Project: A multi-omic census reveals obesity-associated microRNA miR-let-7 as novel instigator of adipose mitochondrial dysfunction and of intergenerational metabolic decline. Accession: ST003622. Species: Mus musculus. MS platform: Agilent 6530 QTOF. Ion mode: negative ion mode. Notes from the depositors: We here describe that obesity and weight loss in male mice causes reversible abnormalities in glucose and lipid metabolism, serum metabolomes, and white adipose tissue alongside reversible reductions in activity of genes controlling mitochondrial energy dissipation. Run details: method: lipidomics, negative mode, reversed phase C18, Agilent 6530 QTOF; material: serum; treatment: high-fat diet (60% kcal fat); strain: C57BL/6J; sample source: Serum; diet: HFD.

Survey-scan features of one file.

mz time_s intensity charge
827.024 781 1.2e3 -
142.118 781 1.4e3 -
256.240 781 1.4e3 -
221.004 781 1.3e3 -
376.104 781 1.2e3 -
963.025 781 1.2e3 -
101.019 781 1.7e3 -
311.169 781 1.6e3 -
766.990 781 1.6e3 -
374.994 781 1.2e3 -
447.019 782 3.0e3 -
274.965 782 1.3e3 -
531.018 782 1.3e3 -
155.029 782 1.6e3 -
991.025 782 1.1e3 -
271.089 783 1.7e3 -
1094.983 783 1.5e3 -
1177.782 783 1.3e3 -
179.065 783 1.3e3 -
941.008 783 1.1e3 -
353.213 784 1.3e3 -
374.999 784 1.3e3 -
691.999 784 1.3e3 -
359.188 784 1.3e3 -
363.252 784 1.2e3 -
538.023 784 1.2e3 -
531.011 785 1.6e3 -
410.315 785 1.1e3 -
383.014 785 1.1e3 -
529.012 785 2.2e3 -
463.188 785 1.2e3 -
384.176 785 1.1e3 -
198.045 786 1.4e3 -
169.063 786 1.3e3 -
594.982 786 1.1e3 -
611.006 786 2.3e3 -
217.126 786 1.8e3 -
309.175 786 1.6e3 -
1029.011 786 1.1e3 -
227.203 787 1.3e3 -
289.027 787 1.2e3 -
793.016 787 1.2e3 -
629.022 787 1.6e3 -
309.179 787 1.5e3 -
301.008 788 1.3e3 -
423.126 788 1.3e3 -
693.008 788 2.1e3 -
100.999 788 2.0e3 -
225.026 788 1.9e3 -
568.991 788 1.2e3 -
520.968 789 2.2e3 -
341.114 789 1.7e3 -
958.978 789 1.3e3 -
897.000 789 1.1e3 -
239.004 789 1.2e3 -
463.190 789 1.1e3 -
374.999 789 1.1e3 -
389.293 790 1.7e3 -
711.022 790 1.4e3 -
620.027 790 1.2e3 -
663.034 790 1.7e3 -
449.017 790 1.4e3 -
456.028 790 1.2e3 -
226.984 790 1.1e3 -
225.026 791 2.0e3 -
311.168 791 1.5e3 -
233.033 791 1.4e3 -
195.084 791 1.3e3 -
142.119 791 1.3e3 -
299.148 791 1.3e3 -
363.141 791 1.2e3 -
447.033 791 3.0e3 -
446.983 791 2.6e3 -
486.991 791 1.3e3 -
469.206 792 2.8e3 -
554.011 792 2.2e3 -
656.889 792 1.3e3 -
179.061 792 1.2e3 -
465.017 792 1.4e3 -
422.993 792 1.3e3 -
270.095 792 1.2e3 -
212.099 792 1.2e3 -
155.084 793 1.1e3 -
159.079 793 2.7e3 -
174.005 793 1.6e3 -
301.011 793 1.4e3 -
261.136 793 1.1e3 -
227.201 793 1.1e3 -
308.002 794 2.2e3 -
487.304 794 1.7e3 -
202.035 794 1.3e3 -
139.007 794 1.2e3 -
631.013 794 1.2e3 -
155.030 794 1.9e3 -
240.984 795 2.3e3 -
101.003 795 2.2e3 -
239.000 795 1.3e3 -
94.986 795 1.1e3 -
456.032 795 1.1e3 -
151.001 795 1.1e3 -
